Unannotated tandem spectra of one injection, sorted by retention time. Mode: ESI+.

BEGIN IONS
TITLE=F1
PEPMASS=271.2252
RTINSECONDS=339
95.083 11
109.074 18
109.100 22
123.119 24
137.129 9
151.141 20
155.102 15
171.180 12
207.204 40
207.987 11
210.900 8
213.087 13
225.194 10
225.224 100
226.225 5
229.017 14
269.217 11
END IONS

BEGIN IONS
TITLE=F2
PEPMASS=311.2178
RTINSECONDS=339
147.088 21
251.121 19
251.240 26
271.283 17
277.013 16
311.219 100
END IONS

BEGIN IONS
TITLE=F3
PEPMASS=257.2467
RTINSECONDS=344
103.075 85
140.115 100
199.120 74
END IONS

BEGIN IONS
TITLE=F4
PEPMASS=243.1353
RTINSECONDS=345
175.959 14
204.013 17
233.004 21
243.133 100
END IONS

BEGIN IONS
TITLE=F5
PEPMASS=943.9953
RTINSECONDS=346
247.093 100
331.177 75
621.918 75
683.295 80
720.855 91
769.814 80
875.165 49
877.048 51
886.920 33
902.032 42
END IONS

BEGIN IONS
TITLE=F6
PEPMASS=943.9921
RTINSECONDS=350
199.017 5
205.109 12
479.247 5
520.754 2
564.237 3
650.922 4
724.400 4
767.475 5
767.847 7
819.530 4
906.919 2
923.043 11
943.987 100
END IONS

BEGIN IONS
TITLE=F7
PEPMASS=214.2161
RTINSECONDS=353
131.929 15
214.213 100
END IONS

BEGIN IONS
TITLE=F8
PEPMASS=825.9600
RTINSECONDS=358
203.087 15
244.075 19
244.881 15
245.898 28
250.890 13
261.910 13
263.905 15
296.111 15
315.128 17
315.907 15
321.930 14
337.894 22
429.242 14
461.284 15
471.949 14
568.698 13
581.934 18
825.955 100
END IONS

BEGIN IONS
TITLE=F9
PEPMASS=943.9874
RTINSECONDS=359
288.868 5
305.094 18
324.256 7
347.153 5
403.173 16
478.850 4
545.886 13
603.177 12
649.327 8
760.440 9
829.934 14
848.651 9
902.982 10
943.998 100
END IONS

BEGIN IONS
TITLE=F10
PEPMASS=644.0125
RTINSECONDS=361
238.164 4
371.083 16
641.241 9
642.352 16
644.016 100
END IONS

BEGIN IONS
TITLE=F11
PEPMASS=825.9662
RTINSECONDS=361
175.087 11
209.097 17
216.087 11
243.130 10
247.066 16
261.160 15
268.878 17
329.182 16
335.910 10
357.178 10
370.744 15
530.302 10
581.932 12
599.331 12
604.033 10
676.912 10
823.004 12
825.967 100
END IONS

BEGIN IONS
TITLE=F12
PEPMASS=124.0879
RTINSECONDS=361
108.961 19
124.087 100
END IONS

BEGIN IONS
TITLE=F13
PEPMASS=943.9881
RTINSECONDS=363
342.837 10
358.122 15
382.123 13
420.268 11
449.157 14
681.379 18
696.778 9
715.900 17
736.852 6
790.411 9
800.993 10
867.919 8
886.255 19
888.698 10
943.996 100
END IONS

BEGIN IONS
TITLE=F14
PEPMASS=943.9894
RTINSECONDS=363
170.158 5
231.080 11
403.183 2
474.962 8
488.211 6
547.234 8
551.498 9
600.576 8
682.100 6
744.453 5
787.046 4
836.523 5
860.907 4
910.469 4
922.966 5
943.988 100
END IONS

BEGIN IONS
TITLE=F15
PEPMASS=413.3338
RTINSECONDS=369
84.076 13
129.101 10
172.099 30
188.796 5
189.123 44
189.907 3
308.292 39
309.159 13
309.300 9
312.134 18
326.842 12
331.137 9
353.207 10
362.165 14
371.325 7
397.291 22
413.339 100
END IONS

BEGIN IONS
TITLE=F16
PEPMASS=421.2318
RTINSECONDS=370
221.065 43
275.183 41
300.936 34
321.150 64
323.115 33
325.888 43
380.804 56
405.225 13
419.188 100
419.230 34
END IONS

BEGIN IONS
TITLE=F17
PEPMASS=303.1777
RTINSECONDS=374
171.011 22
172.008 8
203.076 9
219.079 4
221.092 21
222.089 5
237.100 19
245.078 17
285.173 8
301.075 12
301.146 15
303.177 100
END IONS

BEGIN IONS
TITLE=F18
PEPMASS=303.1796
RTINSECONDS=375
105.069 10
121.013 6
123.114 8
138.003 6
155.015 5
171.000 15
221.101 20
223.116 5
237.098 9
243.288 4
285.158 4
301.162 6
303.181 100
END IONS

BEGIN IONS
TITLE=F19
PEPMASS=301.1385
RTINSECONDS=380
239.238 87
241.224 100
242.031 76
243.097 57
243.898 70
258.250 75
285.248 48
END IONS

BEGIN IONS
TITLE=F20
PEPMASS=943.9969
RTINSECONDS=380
251.118 9
331.089 10
388.938 9
444.740 12
557.049 11
634.641 8
641.147 4
828.088 5
854.309 3
944.000 100
END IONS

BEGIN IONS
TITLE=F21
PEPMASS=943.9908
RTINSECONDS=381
170.067 7
281.064 6
400.926 8
467.165 4
472.967 10
559.128 4
578.786 8
634.824 10
652.624 7
733.042 5
826.985 8
827.087 10
853.692 4
881.537 7
903.021 3
912.504 10
939.824 6
943.990 100
END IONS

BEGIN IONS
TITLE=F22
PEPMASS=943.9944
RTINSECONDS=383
179.100 14
247.069 10
400.020 13
457.189 13
469.152 13
473.854 9
672.299 10
693.585 26
778.989 8
791.267 11
905.038 13
923.098 6
927.393 10
942.402 9
943.985 100
END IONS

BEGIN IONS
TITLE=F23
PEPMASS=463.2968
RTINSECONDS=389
282.860 21
335.044 14
379.001 19
422.272 9
461.177 15
463.300 100
END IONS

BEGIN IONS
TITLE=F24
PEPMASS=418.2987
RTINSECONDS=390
166.051 100
338.873 13
354.297 91
354.802 6
355.092 17
355.295 31
355.332 24
356.315 11
395.064 14
398.295 13
400.261 13
END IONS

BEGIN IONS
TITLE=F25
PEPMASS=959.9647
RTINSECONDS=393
242.920 9
342.860 18
399.288 12
442.966 13
463.122 24
510.025 15
524.730 13
525.776 13
529.271 15
560.925 17
724.137 18
760.556 11
768.475 19
823.376 11
956.256 9
957.848 8
958.009 10
959.976 100
END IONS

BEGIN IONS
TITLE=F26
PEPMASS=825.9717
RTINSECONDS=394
245.888 10
247.902 14
266.883 10
335.896 12
357.899 13
358.222 11
359.915 13
456.158 18
469.935 9
472.964 11
488.912 11
518.219 16
561.858 15
580.581 10
681.908 9
763.410 9
807.517 14
825.976 100
END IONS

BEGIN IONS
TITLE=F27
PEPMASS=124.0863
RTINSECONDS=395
96.045 15
96.084 4
115.962 12
124.085 100
END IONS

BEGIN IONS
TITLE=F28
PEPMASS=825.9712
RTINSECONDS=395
176.036 10
258.943 14
345.947 12
357.203 9
359.910 9
517.191 9
544.838 11
557.115 9
581.936 16
583.909 8
583.958 10
695.949 10
749.052 11
768.812 12
808.774 13
823.032 10
823.514 9
825.961 100
END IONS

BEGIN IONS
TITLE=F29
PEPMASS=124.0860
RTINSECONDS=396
113.962 15
124.087 100
END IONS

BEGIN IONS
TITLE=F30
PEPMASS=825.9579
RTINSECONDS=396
170.064 12
245.888 28
248.906 12
254.865 13
263.903 24
266.883 13
315.169 11
339.875 12
369.957 12
388.933 21
439.950 14
442.173 12
467.927 35
583.960 12
602.964 15
693.940 12
695.555 15
825.959 100
END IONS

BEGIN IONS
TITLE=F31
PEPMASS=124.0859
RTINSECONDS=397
107.061 19
124.086 100
END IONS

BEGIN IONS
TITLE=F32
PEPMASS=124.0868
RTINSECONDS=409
98.934 18
124.088 100
END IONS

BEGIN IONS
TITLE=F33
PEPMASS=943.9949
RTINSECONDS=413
306.852 8
476.796 7
518.979 16
583.010 13
673.046 7
728.738 8
743.136 18
837.839 5
881.428 10
885.416 17
922.830 9
943.991 100
END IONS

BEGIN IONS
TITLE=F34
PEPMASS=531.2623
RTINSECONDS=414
242.279 7
243.054 11
262.909 10
263.184 3
264.051 8
298.947 14
319.117 7
374.916 9
486.741 5
488.042 3
488.235 6
489.317 8
493.237 7
528.181 7
531.259 100
END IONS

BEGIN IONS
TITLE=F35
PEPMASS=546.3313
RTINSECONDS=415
229.080 6
263.014 7
263.044 47
274.967 8
319.111 39
320.118 13
375.128 9
375.172 100
376.140 7
376.177 27
377.179 6
431.238 21
432.241 8
453.241 7
487.295 64
488.293 21
489.295 10
507.320 7
END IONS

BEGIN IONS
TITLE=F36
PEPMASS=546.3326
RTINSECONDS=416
194.989 24
205.128 15
263.044 25
264.028 11
264.049 13
319.109 50
373.252 9
375.169 100
376.166 13
380.335 3
431.175 8
431.226 12
432.207 25
487.296 70
488.295 40
509.270 17
523.962 7
END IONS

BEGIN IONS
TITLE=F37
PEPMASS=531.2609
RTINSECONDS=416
219.808 8
263.036 12
311.005 13
375.173 22
376.183 14
376.219 13
376.659 8
393.290 9
431.248 22
437.422 6
487.290 18
488.278 10
488.297 9
489.295 10
515.240 10
531.258 100
END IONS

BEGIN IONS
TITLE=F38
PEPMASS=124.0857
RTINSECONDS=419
123.094 12
123.505 3
124.088 100
124.207 4
124.236 4
END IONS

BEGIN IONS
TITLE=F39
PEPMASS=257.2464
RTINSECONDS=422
238.234 97
240.247 100
240.274 56
END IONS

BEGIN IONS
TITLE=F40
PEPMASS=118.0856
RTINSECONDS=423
117.960 4
118.040 4
118.083 100
END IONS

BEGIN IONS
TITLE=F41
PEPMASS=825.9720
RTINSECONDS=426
129.098 43
131.986 61
198.975 36
244.894 28
245.891 81
319.219 64
337.909 100
427.910 29
449.924 40
559.911 29
581.930 55
583.915 29
674.962 58
695.934 50
711.941 30
822.048 38
823.037 35
824.387 31
END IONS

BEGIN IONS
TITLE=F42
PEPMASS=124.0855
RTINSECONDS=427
123.086 5
124.017 5
124.037 11
124.086 100
END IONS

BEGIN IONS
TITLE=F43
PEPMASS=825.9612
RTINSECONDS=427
184.922 11
201.118 11
243.897 10
251.943 11
274.917 8
357.902 8
358.910 9
413.945 11
564.945 7
581.955 9
602.950 12
665.939 9
673.901 7
677.966 7
695.928 7
787.446 10
823.056 7
825.972 100
END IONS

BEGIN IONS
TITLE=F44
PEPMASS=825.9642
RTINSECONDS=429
232.925 54
250.905 63
295.890 65
297.915 65
358.893 41
376.892 47
423.278 51
433.497 60
442.001 45
483.941 44
531.916 45
537.500 53
544.849 62
581.909 100
581.946 65
782.458 51
822.041 50
823.525 49
END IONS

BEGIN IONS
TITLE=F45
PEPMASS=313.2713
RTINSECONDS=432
95.079 14
231.138 13
267.160 20
270.272 17
295.220 5
299.172 18
311.234 9
313.275 100
END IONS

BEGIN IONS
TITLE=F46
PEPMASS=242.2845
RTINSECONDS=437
127.146 22
242.283 100
END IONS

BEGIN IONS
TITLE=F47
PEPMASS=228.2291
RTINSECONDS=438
228.136 8
228.228 100
END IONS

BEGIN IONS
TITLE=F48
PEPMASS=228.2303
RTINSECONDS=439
124.083 100
END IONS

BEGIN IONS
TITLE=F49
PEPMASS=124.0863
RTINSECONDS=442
108.055 9
124.085 100
END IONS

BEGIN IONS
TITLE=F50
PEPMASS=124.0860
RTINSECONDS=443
123.089 8
123.956 4
124.037 7
124.086 100
END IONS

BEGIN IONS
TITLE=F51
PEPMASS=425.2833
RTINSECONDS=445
89.061 13
163.005 13
188.972 12
198.852 11
246.959 17
253.218 14
264.769 14
394.276 9
401.261 7
425.289 100
END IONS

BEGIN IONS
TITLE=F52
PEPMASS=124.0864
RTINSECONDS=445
115.967 100
END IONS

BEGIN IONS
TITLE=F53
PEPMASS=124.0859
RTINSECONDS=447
115.964 3
124.086 100
END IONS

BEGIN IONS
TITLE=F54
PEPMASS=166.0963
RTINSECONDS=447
80.946 20
107.007 6
124.088 15
166.094 100
END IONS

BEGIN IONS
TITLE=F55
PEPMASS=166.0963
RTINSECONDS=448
165.114 17
166.098 100
166.286 5
END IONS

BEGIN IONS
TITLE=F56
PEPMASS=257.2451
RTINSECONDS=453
85.101 65
109.087 85
129.089 62
185.016 64
240.131 100
END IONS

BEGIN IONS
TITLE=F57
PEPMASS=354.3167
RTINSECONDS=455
83.082 20
90.049 39
90.936 7
153.161 10
158.958 8
231.141 15
245.233 13
293.090 27
297.061 5
313.257 9
313.297 20
314.296 14
331.262 10
331.297 100
332.312 52
333.329 20
349.305 16
349.379 4
END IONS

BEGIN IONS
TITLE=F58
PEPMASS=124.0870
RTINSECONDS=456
123.096 2
123.955 1
124.048 6
124.086 100
END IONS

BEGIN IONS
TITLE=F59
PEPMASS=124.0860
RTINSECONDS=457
105.941 7
124.086 100
END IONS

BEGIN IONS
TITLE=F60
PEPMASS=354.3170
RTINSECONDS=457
90.053 17
99.066 8
147.080 13
210.091 14
217.040 19
231.150 12
295.288 17
313.184 13
313.283 12
315.246 8
331.167 9
331.298 100
331.906 13
332.270 12
332.304 11
333.311 11
352.144 10
354.318 42
END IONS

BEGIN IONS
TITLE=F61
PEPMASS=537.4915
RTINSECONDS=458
178.905 36
243.225 61
270.253 94
292.941 67
327.207 100
422.172 38
481.293 24
497.146 47
535.340 83
END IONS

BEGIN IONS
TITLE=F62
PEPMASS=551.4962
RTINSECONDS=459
107.972 100
188.997 60
273.087 24
299.926 34
313.196 84
331.216 59
512.051 53
535.389 63
549.103 69
549.314 46
549.359 40
END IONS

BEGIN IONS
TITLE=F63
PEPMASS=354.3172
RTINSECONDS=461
193.192 14
231.975 14
308.206 15
313.293 4
315.305 9
331.301 100
332.296 9
332.316 13
354.313 56
END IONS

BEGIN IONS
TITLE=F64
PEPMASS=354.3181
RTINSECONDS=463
77.003 16
112.116 16
147.150 8
216.916 8
230.145 14
274.257 11
313.285 15
331.303 96
332.295 30
333.297 13
334.165 6
338.339 5
349.316 15
350.327 9
354.317 100
END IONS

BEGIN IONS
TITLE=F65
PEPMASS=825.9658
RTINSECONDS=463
198.973 17
210.924 11
245.901 18
250.917 24
254.929 20
265.903 17
269.887 15
287.923 11
329.021 11
335.901 17
337.919 13
339.889 9
450.910 15
503.283 9
583.909 10
693.784 11
735.978 12
825.972 100
END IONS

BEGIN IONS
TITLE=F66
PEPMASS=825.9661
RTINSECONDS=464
178.054 22
208.966 23
241.960 25
245.889 40
248.901 18
251.966 31
263.893 17
319.931 22
322.936 23
353.287 19
410.224 17
451.899 20
528.238 23
630.373 18
748.032 17
767.479 26
823.569 21
825.976 100
END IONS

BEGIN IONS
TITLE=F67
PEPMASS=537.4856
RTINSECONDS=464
207.203 13
223.066 13
281.296 24
327.827 13
355.060 13
371.096 9
379.309 11
461.839 16
476.767 6
493.930 11
537.488 100
END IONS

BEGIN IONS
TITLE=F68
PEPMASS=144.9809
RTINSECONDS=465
85.040 11
103.938 5
103.955 9
104.962 9
121.965 100
122.101 4
122.961 5
144.979 52
END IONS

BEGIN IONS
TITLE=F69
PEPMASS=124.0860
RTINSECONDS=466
115.956 5
124.087 100
END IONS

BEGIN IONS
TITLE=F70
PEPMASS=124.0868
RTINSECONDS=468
123.093 12
124.016 8
124.034 10
124.085 100
END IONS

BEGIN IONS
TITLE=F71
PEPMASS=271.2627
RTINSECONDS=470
83.084 4
85.099 6
89.053 4
95.085 4
104.076 4
111.076 3
112.088 4
123.121 3
125.098 4
127.155 3
145.116 4
177.160 4
215.186 3
230.216 6
249.249 4
267.267 3
269.237 6
271.263 100
END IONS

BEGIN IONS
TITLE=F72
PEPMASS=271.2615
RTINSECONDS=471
81.078 7
111.077 7
115.066 5
116.106 6
125.097 4
145.120 10
164.158 4
189.997 22
191.998 6
205.192 6
233.228 5
234.215 6
247.228 5
251.240 6
267.274 5
268.273 5
269.239 5
271.259 100
END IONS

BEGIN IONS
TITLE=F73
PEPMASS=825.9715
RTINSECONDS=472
177.975 17
198.969 26
244.879 17
252.923 19
319.226 18
335.896 17
337.903 23
359.911 14
400.735 19
423.346 13
469.917 13
581.297 15
678.044 19
693.944 23
767.502 17
779.434 13
823.349 17
825.978 100
END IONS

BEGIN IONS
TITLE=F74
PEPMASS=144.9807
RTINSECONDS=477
121.966 86
131.958 17
132.068 6
144.979 100
END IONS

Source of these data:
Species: Staphylococcus aureus
Instrument: maXis
Preparation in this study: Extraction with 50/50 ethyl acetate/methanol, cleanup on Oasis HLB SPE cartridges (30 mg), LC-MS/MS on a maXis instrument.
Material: bacterial isolate extract
Clinical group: atopic dermatitis
Extract: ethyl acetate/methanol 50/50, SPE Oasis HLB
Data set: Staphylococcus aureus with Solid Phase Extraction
